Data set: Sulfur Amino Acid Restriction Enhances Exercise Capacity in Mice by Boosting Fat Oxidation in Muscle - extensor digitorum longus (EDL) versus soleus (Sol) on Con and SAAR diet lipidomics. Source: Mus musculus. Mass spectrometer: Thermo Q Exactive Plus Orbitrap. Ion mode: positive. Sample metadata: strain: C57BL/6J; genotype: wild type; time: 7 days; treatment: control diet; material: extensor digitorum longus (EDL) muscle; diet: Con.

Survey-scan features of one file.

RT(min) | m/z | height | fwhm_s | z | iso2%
18.20 | 912.766 | 3.0e6 | 15 | 1 | -
18.22 | 892.797 | 2.8e6 | 17 | 1 | -
18.25 | 647.460 | 4.0e8 | 10 | 1 | 11
18.25 | 699.548 | 2.9e6 | 10 | 1 | -
18.27 | 736.645 | 1.5e7 | 11 | 1 | 12
18.27 | 800.724 | 9.0e6 | 190 | 1 | -
18.27 | 784.729 | 2.5e6 | 43 | 1 | -
18.34 | 935.811 | 2.6e6 | 17 | 1 | 9
18.36 | 809.491 | 1.9e7 | 13 | 1 | 7
18.39 | 762.661 | 1.2e7 | 13 | 1 | 13
18.43 | 888.766 | 3.9e6 | 24 | 1 | -
18.48 | 338.342 | 7.9e6 | 197 | 1 | 3
18.48 | 358.201 | 2.9e6 | 180 | 1 | -
18.48 | 394.222 | 2.2e6 | 140 | 1 | -
18.50 | 788.678 | 1.8e7 | 11 | 1 | 15
18.50 | 828.650 | 4.3e6 | 8 | 1 | 17
18.50 | 376.212 | 2.2e6 | 140 | 1 | -
18.53 | 914.781 | 3.2e6 | 21 | 1 | -
18.53 | 712.645 | 2.4e6 | 10 | 1 | -
18.55 | 776.677 | 2.1e6 | 14 | 1 | 16
18.60 | 738.661 | 1.1e7 | 13 | 1 | 15
18.60 | 817.609 | 9.2e6 | 11 | 1 | 16
18.60 | 840.686 | 7.1e6 | 10 | 1 | 21
18.62 | 812.656 | 2.1e8 | 10 | 1 | 18
18.62 | 795.630 | 2.9e7 | 10 | 1 | 17
18.62 | 882.734 | 1.4e7 | 10 | 1 | 23
18.62 | 868.718 | 1.1e7 | 10 | 1 | 20
18.62 | 894.734 | 9.3e6 | 10 | 1 | -
18.64 | 814.689 | 1.4e7 | 17 | 1 | -
18.64 | 838.692 | 2.7e6 | 20 | 1 | -
18.67 | 802.693 | 2.6e6 | 15 | 1 | -
18.69 | 764.677 | 4.1e7 | 10 | 1 | 14
18.69 | 834.754 | 2.4e6 | 11 | 1 | 15
18.74 | 727.579 | 2.8e6 | 10 | 1 | 13
18.76 | 846.754 | 5.1e6 | 13 | 1 | -
18.78 | 790.693 | 9.4e7 | 11 | 1 | 16
18.78 | 872.770 | 7.5e6 | 17 | 1 | -
18.78 | 864.708 | 7.0e6 | 11 | 1 | -
18.78 | 860.770 | 4.9e6 | 11 | 1 | -
18.78 | 828.707 | 3.5e6 | 15 | 1 | -
18.81 | 840.707 | 1.8e7 | 17 | 1 | -
18.81 | 837.522 | 1.2e7 | 11 | 1 | 8
18.81 | 916.797 | 2.3e6 | 24 | 1 | -
18.83 | 806.570 | 6.1e6 | 6 | 1 | -
18.88 | 778.692 | 5.7e6 | 11 | 1 | 13
18.88 | 890.723 | 5.0e6 | 14 | 1 | -
18.88 | 854.723 | 3.2e6 | 18 | 1 | -
18.90 | 816.708 | 1.4e8 | 10 | 1 | 17
18.90 | 886.786 | 6.4e6 | 11 | 1 | -
18.90 | 821.662 | 2.8e6 | 10 | 1 | 16
18.92 | 898.786 | 9.5e6 | 14 | 1 | -
18.95 | 866.723 | 2.6e7 | 18 | 1 | -
18.95 | 740.676 | 5.8e6 | 8 | 1 | 13
18.97 | 804.708 | 1.1e7 | 11 | 1 | 16
18.99 | 924.801 | 9.0e6 | 15 | 1 | -
18.99 | 822.755 | 2.7e6 | 10 | 1 | -
18.99 | 847.678 | 2.5e6 | 10 | 1 | 16
19.02 | 842.723 | 1.7e8 | 10 | 1 | 19
19.02 | 766.692 | 4.7e7 | 8 | 1 | 13
19.02 | 916.739 | 8.1e6 | 11 | 1 | -
19.02 | 836.771 | 3.5e6 | 10 | 1 | 19
19.04 | 912.801 | 7.1e6 | 11 | 1 | -
19.06 | 830.723 | 1.5e7 | 11 | 1 | 15
19.09 | 792.708 | 2.2e8 | 10 | 1 | 16
19.09 | 862.786 | 1.6e7 | 10 | 1 | 18
19.09 | 848.770 | 9.2e6 | 11 | 1 | 15
19.09 | 876.800 | 7.3e6 | 11 | 1 | 21
19.09 | 521.456 | 2.2e6 | 15 | 1 | -
19.13 | 868.739 | 1.9e8 | 10 | 1 | 20
19.13 | 938.817 | 7.6e6 | 11 | 1 | -
19.13 | 942.755 | 5.8e6 | 11 | 1 | -
19.15 | 892.738 | 4.0e7 | 18 | 1 | -
19.15 | 874.785 | 2.2e7 | 11 | 1 | -
19.15 | 950.817 | 4.9e6 | 15 | 1 | -
19.15 | 847.758 | 4.7e6 | 6 | - | -
19.15 | 547.472 | 4.1e6 | 17 | 1 | 9
19.18 | 818.724 | 4.7e8 | 11 | 1 | 17
19.18 | 888.801 | 3.3e7 | 10 | 1 | 20
19.18 | 902.816 | 1.8e7 | 10 | 1 | 18
19.20 | 856.738 | 9.5e6 | 13 | 1 | 20
19.20 | 780.708 | 3.2e6 | 11 | 1 | 18
19.22 | 976.833 | 2.8e6 | 11 | 1 | -
19.25 | 894.754 | 1.4e8 | 11 | 1 | -
19.25 | 964.832 | 4.8e6 | 11 | 1 | -
19.27 | 918.754 | 3.7e7 | 11 | 1 | -
19.27 | 900.801 | 2.8e7 | 14 | 1 | -
19.29 | 844.740 | 6.3e8 | 11 | 1 | 18
19.29 | 914.817 | 4.1e7 | 11 | 1 | 20
19.29 | 928.832 | 2.1e7 | 11 | 1 | 23
19.29 | 806.724 | 1.2e7 | 11 | 1 | 17
19.29 | 880.717 | 4.8e6 | 8 | 1 | 20
19.32 | 882.753 | 4.7e6 | 13 | 1 | 22
19.34 | 768.707 | 1.0e7 | 10 | 1 | 18
19.34 | 573.488 | 4.1e6 | 17 | 1 | 10
19.36 | 832.739 | 2.9e7 | 10 | 1 | 15
19.36 | 926.817 | 2.7e7 | 14 | 1 | -
19.36 | 875.709 | 2.0e6 | 10 | 1 | -
19.39 | 870.755 | 7.3e8 | 10 | 1 | 20
19.39 | 940.832 | 4.1e7 | 10 | 1 | 22
19.39 | 954.848 | 2.1e7 | 10 | 1 | 24
19.39 | 944.770 | 2.1e7 | 8 | 1 | -
19.41 | 794.723 | 1.1e8 | 8 | 1 | 16
19.41 | 952.832 | 1.6e7 | 14 | 1 | -
19.41 | 864.803 | 1.2e7 | 8 | 1 | 19
19.41 | 850.787 | 6.1e6 | 8 | 1 | 16
19.43 | 686.608 | 2.0e6 | 8 | 1 | -
19.46 | 549.488 | 3.2e6 | 15 | 1 | -
19.46 | 599.503 | 2.5e6 | 15 | 1 | -
19.48 | 820.739 | 3.7e8 | 10 | 1 | 17
19.48 | 890.818 | 3.3e7 | 10 | 1 | 20
19.48 | 858.755 | 2.6e7 | 11 | 1 | 18
19.48 | 876.801 | 1.8e7 | 11 | 1 | -
19.48 | 904.831 | 1.7e7 | 10 | 1 | 20
19.48 | 966.848 | 1.6e7 | 8 | 1 | 20
19.48 | 968.770 | 2.3e6 | 10 | 1 | -
19.50 | 896.770 | 4.3e8 | 10 | 1 | 21
19.50 | 980.864 | 7.1e6 | 8 | 1 | 24
19.50 | 978.849 | 5.7e6 | 11 | 1 | -
19.55 | 908.770 | 2.2e6 | 15 | 1 | -
19.57 | 846.755 | 7.1e8 | 10 | 1 | 19
19.57 | 916.832 | 5.0e7 | 10 | 1 | 20
19.57 | 920.770 | 4.7e7 | 15 | 1 | -
19.57 | 930.847 | 2.8e7 | 11 | 1 | 23
19.57 | 884.770 | 1.4e7 | 10 | 1 | -
19.57 | 887.781 | 2.2e6 | 10 | 1 | -
19.60 | 902.816 | 3.0e7 | 13 | 1 | -
19.60 | 918.812 | 2.1e6 | 11 | 1 | -
19.62 | 808.739 | 4.8e6 | 10 | 1 | 15
19.62 | 573.488 | 3.9e6 | 11 | 1 | -
19.64 | 928.832 | 3.3e7 | 15 | 1 | -
19.67 | 946.785 | 2.4e7 | 8 | 1 | -
19.69 | 872.771 | 8.9e8 | 11 | 1 | 19
19.69 | 942.848 | 5.4e7 | 11 | 1 | 22
19.69 | 956.863 | 2.9e7 | 11 | 1 | 24
19.69 | 834.755 | 1.5e7 | 11 | 1 | 17
19.74 | 954.848 | 3.1e7 | 14 | 1 | -
19.76 | 796.739 | 1.6e7 | 10 | 1 | 15
19.76 | 866.820 | 2.1e6 | 10 | 1 | 21
19.78 | 898.786 | 6.9e8 | 11 | 1 | 21
19.78 | 968.864 | 3.1e7 | 10 | 1 | 24
19.78 | 982.879 | 1.4e7 | 10 | 1 | 25
19.78 | 927.820 | 4.4e6 | 10 | - | -
19.81 | 860.771 | 3.3e7 | 11 | 1 | 21
19.81 | 980.864 | 9.7e6 | 10 | 1 | -
19.81 | 599.503 | 2.9e6 | 13 | 1 | -
19.83 | 822.755 | 2.1e8 | 8 | 1 | 17
19.83 | 892.834 | 2.0e7 | 8 | 1 | 18
19.83 | 878.817 | 9.3e6 | 8 | 1 | 17
19.88 | 922.785 | 4.4e7 | 18 | 1 | -
19.88 | 886.786 | 3.3e7 | 8 | 1 | 22
19.88 | 549.488 | 4.8e6 | 10 | 1 | 4
19.88 | 714.639 | 3.4e6 | 10 | 1 | 10
19.90 | 848.771 | 6.9e8 | 10 | 1 | 19
19.90 | 918.848 | 5.4e7 | 10 | 1 | 21
19.90 | 924.800 | 3.0e7 | 18 | 1 | -
19.90 | 932.863 | 2.9e7 | 10 | 1 | 21
19.90 | 904.832 | 2.5e7 | 11 | 1 | -
19.95 | 930.848 | 3.8e7 | 14 | 1 | -
19.95 | 948.801 | 1.7e7 | 15 | 1 | -
19.95 | 575.503 | 8.2e6 | 13 | 1 | 6
19.97 | 912.800 | 4.2e6 | 13 | 1 | 20
19.99 | 874.787 | 8.9e8 | 11 | 1 | 20
19.99 | 944.864 | 5.5e7 | 13 | 1 | 23
19.99 | 958.879 | 3.0e7 | 13 | 1 | 23
20.04 | 836.771 | 6.7e6 | 14 | 1 | 21
20.06 | 956.864 | 2.9e7 | 17 | 1 | -
20.06 | 601.519 | 6.5e6 | 14 | 1 | -
20.13 | 900.802 | 8.3e8 | 13 | 1 | 21
20.13 | 970.879 | 4.5e7 | 13 | 1 | 23
20.13 | 984.896 | 1.9e7 | 13 | 1 | 21
20.16 | 862.786 | 3.3e7 | 11 | 1 | 17
20.16 | 982.879 | 1.3e7 | 13 | 1 | -
20.16 | 950.817 | 9.1e6 | 20 | 1 | -
20.20 | 824.771 | 1.2e8 | 8 | 1 | 17
20.20 | 926.816 | 7.5e7 | 10 | 1 | 23
20.20 | 888.802 | 5.9e7 | 10 | 1 | 20
20.20 | 894.849 | 1.2e7 | 8 | 1 | 23
20.20 | 880.833 | 5.0e6 | 8 | 1 | 21
20.23 | 551.504 | 5.5e6 | 10 | 1 | 9
20.25 | 850.787 | 6.1e8 | 10 | 1 | 19
20.25 | 920.864 | 5.4e7 | 8 | 1 | 19
20.25 | 934.879 | 3.1e7 | 8 | 1 | 17
20.25 | 906.848 | 2.9e7 | 8 | 1 | 22
20.27 | 914.816 | 1.4e7 | 11 | 1 | 21
20.30 | 932.864 | 3.0e7 | 14 | 1 | -
20.30 | 577.519 | 1.2e7 | 11 | 1 | 8
20.32 | 876.803 | 8.5e8 | 11 | 1 | 20
20.32 | 946.879 | 5.8e7 | 13 | 1 | 23
20.32 | 960.894 | 3.2e7 | 11 | 1 | 21
20.34 | 948.859 | 2.1e6 | 13 | 1 | -
20.39 | 603.535 | 1.0e7 | 14 | 1 | 7
20.43 | 902.818 | 7.6e8 | 13 | 1 | 21
20.43 | 958.879 | 2.8e7 | 17 | 1 | -
20.43 | 838.787 | 2.2e6 | 17 | 1 | 19
20.46 | 972.895 | 4.3e7 | 13 | 1 | 23
20.46 | 986.911 | 1.9e7 | 13 | 1 | 25
20.46 | 984.896 | 1.4e7 | 14 | 1 | -
20.46 | 952.832 | 5.1e6 | 20 | 1 | -
20.50 | 864.803 | 1.7e7 | 11 | 1 | 19
20.53 | 928.833 | 1.3e8 | 11 | 1 | 26
20.55 | 369.351 | 2.5e6 | 13 | 1 | -
20.55 | 957.867 | 2.1e6 | 14 | - | -
20.57 | 890.819 | 4.2e7 | 11 | 1 | 20
20.57 | 666.619 | 2.9e6 | 11 | 1 | -
20.57 | 908.806 | 2.9e6 | 11 | 1 | -
20.64 | 916.833 | 3.1e7 | 13 | 1 | 22
20.64 | 954.848 | 1.0e7 | 11 | 1 | -
20.67 | 852.802 | 4.2e7 | 10 | 1 | 18
20.67 | 922.880 | 2.3e6 | 10 | 1 | 24
20.69 | 860.808 | 2.4e6 | 10 | 1 | 19
20.71 | 934.880 | 5.8e6 | 13 | 1 | 23
20.74 | 878.818 | 1.5e8 | 10 | 1 | 20
20.74 | 948.896 | 8.0e6 | 10 | 1 | 24
20.74 | 942.849 | 2.7e6 | 14 | 1 | -
20.81 | 904.834 | 2.1e8 | 13 | 1 | 22
20.81 | 960.896 | 1.0e7 | 13 | 1 | -
20.81 | 974.911 | 9.0e6 | 11 | 1 | 22
20.83 | 986.911 | 1.1e7 | 11 | 1 | -
20.83 | 909.788 | 2.0e6 | 13 | 1 | -
20.85 | 932.857 | 2.4e7 | 13 | 1 | -
